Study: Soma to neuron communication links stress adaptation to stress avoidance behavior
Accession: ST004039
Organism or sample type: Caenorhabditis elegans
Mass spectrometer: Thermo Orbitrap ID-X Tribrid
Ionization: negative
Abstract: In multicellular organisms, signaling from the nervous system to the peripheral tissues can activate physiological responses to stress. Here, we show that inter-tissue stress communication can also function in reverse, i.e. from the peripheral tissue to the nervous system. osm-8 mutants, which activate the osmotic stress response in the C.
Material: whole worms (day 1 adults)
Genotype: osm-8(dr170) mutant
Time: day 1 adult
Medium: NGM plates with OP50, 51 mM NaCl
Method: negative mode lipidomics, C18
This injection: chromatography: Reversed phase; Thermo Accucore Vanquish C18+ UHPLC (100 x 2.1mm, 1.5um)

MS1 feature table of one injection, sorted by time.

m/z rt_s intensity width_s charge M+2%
491.213 28 3.7e4 35 - -
288.994 32 3.9e4 15 - -
473.283 38 2.7e5 7 - -
460.136 38 1.2e5 6 - -
323.090 38 5.7e4 11 - -
395.147 38 4.6e4 6 - -
265.148 39 1.8e5 7 - -
341.099 39 1.1e5 10 - -
351.121 39 8.6e4 8 - -
282.084 39 8.3e4 7 - -
381.132 39 7.3e4 7 - -
307.095 39 6.9e4 13 - -
349.105 39 6.5e4 7 - -
275.069 39 6.1e4 7 - -
353.137 39 5.6e4 7 - -
543.223 39 5.2e4 6 - -
376.125 39 5.1e4 7 - -
859.339 39 5.1e4 6 - -
331.095 39 5.0e4 6 - -
332.059 39 4.8e4 6 - -
265.108 39 4.8e4 18 - -
254.078 39 4.3e4 6 - -
427.174 39 4.0e4 9 - -
308.138 39 4.0e4 6 - -
355.110 39 3.7e4 6 - -
427.032 41 2.1e5 6 - -
355.010 41 1.3e5 10 - -
293.080 41 8.6e4 8 - -
365.137 41 6.8e4 8 - -
409.163 41 6.7e4 8 - -
333.111 41 5.9e4 12 - -
425.158 41 4.6e4 8 - -
298.943 41 3.9e4 8 - -
279.041 42 1.4e5 8 - -
300.182 42 5.7e4 12 - -
251.092 42 5.0e4 19 - -
260.150 42 4.7e4 8 - -
455.338 42 3.6e4 43 - -
494.335 44 1.5e5 6 - -
296.082 44 1.1e5 10 - -
356.103 44 1.0e5 9 - -
295.118 44 9.7e4 12 - -
277.108 44 6.1e4 15 - -
371.135 44 4.7e4 17 - -
319.059 45 2.1e5 6 - -
467.091 45 1.6e5 6 - -
465.153 45 1.4e5 8 - -
256.155 45 1.3e5 12 - -
339.145 45 9.8e4 37 - -
275.129 45 7.0e4 11 - -
531.317 45 4.9e4 8 - -
485.239 45 4.7e4 11 - -
309.134 45 4.5e4 18 - -
414.213 47 2.3e5 6 - -
346.195 47 1.6e5 5 - -
314.234 47 1.3e5 9 - -
307.011 47 1.1e5 11 - -
282.171 47 1.0e5 12 - -
311.113 47 6.6e4 20 - -
289.069 47 6.1e4 8 - -
270.171 47 5.0e4 8 - -
485.192 47 4.4e4 6 - -
443.146 47 4.3e4 12 - -
381.191 47 3.9e4 14 - -
279.124 48 2.6e5 17 1 -
306.059 48 1.2e5 9 - -
635.286 48 1.1e5 9 - -
425.204 48 7.4e4 6 - -
323.150 48 4.9e4 23 - -
533.170 48 4.8e4 12 - -
331.212 50 2.6e5 9 - -
539.126 50 2.0e5 9 - -
255.160 50 1.7e5 18 - -
251.129 50 1.1e5 21 - -
302.985 50 9.7e4 6 - -
265.144 50 7.6e4 17 - -
397.140 50 7.4e4 6 - -
340.213 50 6.7e4 9 - -
253.144 52 2.6e5 32 - -
263.129 52 1.7e5 20 - -
317.139 52 1.2e5 12 - -
608.366 52 1.2e5 6 - -
297.171 52 1.1e5 38 - -
288.197 52 1.1e5 8 - -
380.032 52 8.9e4 6 - -
413.254 52 8.2e4 30 - -
295.155 52 6.3e4 28 - -
265.157 52 6.2e4 8 - -
259.087 52 5.5e4 8 - -
395.207 52 4.1e4 8 - -
347.186 52 3.6e4 9 - -
281.139 53 1.8e5 23 - -
257.176 53 1.5e5 14 - -
267.160 53 1.2e5 17 - -
383.243 53 8.0e4 32 - -
339.181 53 6.7e4 22 - -
283.029 53 4.9e4 14 - -
307.155 53 4.6e4 15 - -
379.212 53 3.6e4 11 - -
283.191 55 1.9e5 34 - -
285.029 55 1.1e5 9 - -
281.176 55 1.0e5 30 - -
400.213 55 9.3e4 24 - -
276.197 55 9.2e4 6 - -
317.000 55 6.1e4 11 - -
367.176 55 4.5e4 25 - -
425.254 55 4.2e4 11 - -
311.081 56 2.5e5 8 - -
347.057 56 1.9e5 9 - -
826.542 56 1.8e5 11 1 -
374.076 56 1.3e5 9 - -
457.138 56 9.7e4 6 - -
349.054 56 8.4e4 6 - -
359.244 56 8.4e4 12 - -
371.102 56 7.1e4 8 - -
279.160 56 6.2e4 20 - -
250.156 56 5.3e4 15 - -
399.275 58 1.0e5 30 - -
323.186 58 7.9e4 21 - -
425.073 58 7.9e4 8 - -
412.980 58 6.0e4 8 - -
349.202 58 5.1e4 23 - -
866.537 58 5.0e4 8 - -
313.097 59 2.0e5 18 - -
439.999 59 9.5e4 8 - -
454.051 59 7.7e4 8 - -
301.006 59 4.8e4 20 - -
591.339 59 3.6e4 18 - -
294.179 61 2.0e5 12 - -
285.117 61 1.9e5 11 - -
297.047 61 1.7e5 14 - -
325.166 61 1.3e5 41 - -
441.322 61 8.6e4 24 - -
274.101 61 5.9e4 34 - -
440.996 61 5.4e4 12 - -
441.249 61 5.3e4 29 - -
315.217 61 5.1e4 27 - -
355.212 62 9.2e4 18 - -
534.227 64 1.4e5 8 - -
413.218 64 1.2e5 21 - -
263.065 64 1.1e5 8 - -
251.165 64 9.8e4 20 - -
543.223 64 9.4e4 8 - -
307.191 64 8.7e4 20 - -
507.244 64 8.3e4 18 - -
494.223 64 7.4e4 17 - -
460.227 64 6.2e4 8 - -
437.240 65 2.7e5 9 - -
295.067 65 2.1e5 9 - -
297.107 65 1.9e5 9 - -
273.171 65 1.2e5 29 - -
413.290 65 1.1e5 17 - -
544.225 65 1.1e5 8 - -
385.296 65 1.0e5 15 - -
533.260 65 1.0e5 26 - -
351.217 65 9.8e4 18 - -
353.091 65 9.8e4 14 - -
523.275 65 9.0e4 14 - -
408.151 65 8.8e4 20 - -
531.317 65 8.0e4 21 - -
605.281 65 7.9e4 14 - -
455.301 65 7.9e4 41 - -
454.193 65 7.8e4 11 - -
551.271 65 7.8e4 17 - -
410.221 65 5.7e4 6 - -
513.270 65 5.0e4 14 - -
285.134 67 2.2e5 35 - -
419.192 67 2.1e5 15 - -
285.171 67 1.6e5 42 - -
329.197 67 1.5e5 30 - -
327.181 67 1.5e5 29 - -
469.228 67 1.4e5 12 - -
376.187 67 1.2e5 8 - -
295.191 67 1.0e5 18 - -
355.249 67 9.8e4 20 - -
477.197 67 9.6e4 14 - -
409.207 67 9.4e4 12 - -
470.187 67 9.2e4 23 - -
547.276 67 9.2e4 17 - -
429.176 67 9.1e4 18 - -
463.255 67 8.4e4 12 - -
425.327 67 8.1e4 18 - -
340.294 67 8.1e4 15 - -
321.192 67 7.9e4 14 - -
510.218 67 6.6e4 23 - -
561.291 67 6.5e4 17 - -
417.286 67 6.1e4 11 - -
552.266 67 5.4e4 12 - -
416.022 68 2.5e5 9 - -
445.066 68 2.2e5 18 - -
299.081 68 1.7e5 11 - -
405.213 68 1.7e5 21 - -
401.181 68 1.6e5 24 - -
429.191 68 1.6e5 12 - -
391.234 68 1.5e5 12 - -
417.176 68 1.5e5 15 - -
477.270 68 1.5e5 14 - -
341.233 68 1.4e5 32 - -
373.150 68 1.4e5 14 - -
321.171 68 1.3e5 12 - -
311.150 68 1.2e5 42 - -
373.009 68 1.2e5 17 - -
501.270 68 1.0e5 18 - -
555.266 68 9.8e4 15 - -
505.229 68 9.3e4 21 - -
397.259 68 9.3e4 32 - -
457.281 68 9.3e4 17 - -
525.255 68 9.2e4 9 - -
299.259 68 9.0e4 18 - -
265.181 68 8.9e4 21 - -
519.244 68 8.3e4 24 - -
483.332 68 8.2e4 23 - -
369.228 68 8.2e4 30 - -
353.160 68 8.0e4 18 - -
479.249 68 7.7e4 27 - -
443.192 68 7.6e4 18 - -
561.255 68 7.4e4 17 - -
441.213 68 7.0e4 35 - -
605.318 68 6.3e4 17 - -
485.275 68 6.1e4 23 - -
305.197 68 5.5e4 23 - -
291.091 70 2.5e5 11 - -
269.176 70 1.9e5 32 - -
489.270 70 1.9e5 9 - -
335.223 70 1.9e5 12 - -
429.213 70 1.8e5 12 - -
427.055 70 1.6e5 14 - -
345.228 70 1.5e5 20 - -
383.280 70 1.4e5 15 - -
327.218 70 1.4e5 20 - -
250.153 70 1.3e5 9 - -
313.202 70 1.3e5 30 - -
521.260 70 1.3e5 15 - -
503.286 70 1.2e5 21 - -
371.244 70 1.1e5 30 - -
341.197 70 1.1e5 34 - -
349.223 70 1.1e5 9 - -
383.207 70 1.0e5 18 - -
461.275 70 1.0e5 15 - -
501.234 70 9.6e4 18 - -
316.148 70 9.5e4 21 - -
375.239 70 9.2e4 17 - -
277.181 70 8.5e4 18 - -
437.202 70 8.2e4 17 - -
339.217 70 8.1e4 32 - -
591.302 70 8.0e4 9 - -
515.322 70 7.9e4 18 - -
411.238 70 7.8e4 20 - -
501.212 70 7.8e4 11 - -
498.219 70 7.7e4 18 - -
579.302 70 7.5e4 15 - -
471.223 70 7.4e4 21 - -
403.270 70 6.8e4 21 - -
258.106 70 6.5e4 18 - -
441.285 70 6.4e4 21 - -
319.191 70 6.1e4 11 - -
482.224 70 6.0e4 21 - -
258.143 70 5.5e4 14 - -
393.963 70 5.4e4 14 - -
543.281 70 5.4e4 14 - -
346.260 70 4.3e4 29 - -
293.087 71 2.6e5 8 - -
303.145 71 2.6e5 9 - -
285.207 71 2.2e5 26 - -
379.197 71 2.2e5 12 - -
261.114 71 2.2e5 9 - -
315.181 71 2.1e5 18 - -
301.202 71 2.0e5 12 - -
317.197 71 2.0e5 20 - -
299.186 71 1.9e5 21 - -
449.239 71 1.9e5 17 - -
343.212 71 1.8e5 11 - -
347.207 71 1.8e5 14 - -
505.265 71 1.8e5 15 - -
535.275 71 1.8e5 8 - -
395.192 71 1.8e5 14 - -
363.202 71 1.8e5 11 - -
493.265 71 1.7e5 12 - -
387.166 71 1.7e5 18 - -
476.192 71 1.7e5 11 - -
377.181 71 1.7e5 15 - -
317.977 71 1.7e5 23 - -
319.176 71 1.6e5 24 - -
333.192 71 1.6e5 18 - -
433.244 71 1.5e5 20 - -
297.207 71 1.5e5 20 - -
400.213 71 1.5e5 9 - -
519.281 71 1.5e5 12 - -
385.259 71 1.4e5 27 - -
363.166 71 1.4e5 20 - -
533.296 71 1.4e5 17 - -
325.202 71 1.4e5 32 - -
311.186 71 1.4e5 29 - -
349.150 71 1.3e5 12 - -
509.260 71 1.3e5 8 - -
289.202 71 1.3e5 14 - -
329.233 71 1.2e5 18 - -
355.140 71 1.2e5 26 - -
401.254 71 1.2e5 30 - -
475.290 71 1.1e5 20 - -
307.140 71 1.1e5 6 - -
443.228 71 1.1e5 20 - -
471.296 71 1.1e5 11 - -
429.249 71 1.1e5 23 - -
349.186 71 1.1e5 12 - -
447.260 71 1.1e5 18 - -
404.200 71 1.1e5 8 - -
325.148 71 1.1e5 17 - -
575.307 71 1.0e5 17 - -
311.259 71 1.0e5 20 - -
341.269 71 9.8e4 14 - -
311.168 71 9.7e4 11 - -
393.213 71 9.7e4 14 - -
435.260 71 9.5e4 18 - -
401.291 71 9.5e4 27 - -
385.099 71 9.1e4 11 - -
333.228 71 8.9e4 15 - -
457.207 71 8.8e4 18 - -
339.254 71 8.6e4 18 - -
492.978 71 8.4e4 11 - -
539.271 71 8.4e4 17 - -
403.161 71 8.3e4 21 - -
527.271 71 8.0e4 20 - -
587.271 71 8.0e4 15 - -
337.238 71 8.0e4 20 - -
409.295 71 7.9e4 8 - -
396.151 71 7.8e4 14 - -
517.229 71 7.8e4 18 - -
427.306 71 7.8e4 21 - -
272.122 71 7.5e4 23 - -
395.243 71 7.5e4 20 - -
547.312 71 7.4e4 20 - -
441.249 71 7.3e4 9 - -
545.296 71 7.3e4 20 - -
519.317 71 7.1e4 18 - -
387.238 71 7.1e4 38 - -
419.265 71 7.1e4 26 - -
381.009 71 7.0e4 26 - -
447.187 71 6.9e4 23 - -
573.291 71 6.6e4 21 - -
353.197 71 6.5e4 27 - -
332.180 71 6.4e4 9 - -
332.143 71 6.1e4 41 - -
455.264 71 5.8e4 21 - -
466.192 71 5.7e4 26 - -
375.024 71 5.6e4 23 - -
421.226 71 5.5e4 8 - -
577.286 71 5.4e4 23 - -
375.202 73 2.4e5 18 - -
371.047 73 2.4e5 9 - -
427.234 73 2.2e5 9 - -
309.101 73 2.2e5 9 - -
431.184 73 2.1e5 6 - -
453.234 73 2.0e5 14 - -
481.228 73 1.9e5 8 - -
299.006 73 1.9e5 26 - -
305.160 73 1.7e5 14 - -
493.228 73 1.7e5 11 - -
361.223 73 1.7e5 20 - -
463.218 73 1.6e5 15 - -
355.285 73 1.5e5 12 - -
389.218 73 1.5e5 18 - -
369.301 73 1.5e5 14 - -
253.181 73 1.5e5 11 - -
451.022 73 1.4e5 15 1 -
285.098 73 1.3e5 18 - -
549.291 73 1.2e5 12 - -
417.249 73 1.2e5 27 - -
510.989 73 1.2e5 21 - -
335.171 73 1.2e5 9 - -
316.979 73 1.2e5 18 - -
299.223 73 1.1e5 24 - -
391.161 73 1.1e5 18 - -
277.129 73 1.1e5 34 - -
309.207 73 1.1e5 29 - -
399.166 73 1.0e5 14 - -
507.281 73 1.0e5 20 - -
393.176 73 9.3e4 8 - -
369.191 73 9.2e4 29 - -
535.312 73 8.6e4 9 - -
451.218 73 8.6e4 23 - -
456.203 73 8.4e4 11 - -
487.218 73 8.3e4 17 - -
287.222 73 8.2e4 9 - -
327.108 73 8.0e4 11 - -
431.265 73 7.9e4 23 - -
421.244 73 7.8e4 17 - -
413.327 73 7.7e4 18 - -
453.322 73 7.4e4 12 - -
323.223 73 7.3e4 26 - -
551.307 73 7.3e4 12 - -
397.223 73 7.1e4 34 - -
485.239 73 7.0e4 17 - -
529.302 73 6.4e4 15 - -
438.197 73 6.1e4 14 - -
421.155 74 2.3e5 12 - -
473.283 74 2.2e5 23 - -
508.030 74 1.0e5 17 - -
491.286 74 9.2e4 18 - -
423.152 74 6.4e4 14 - -
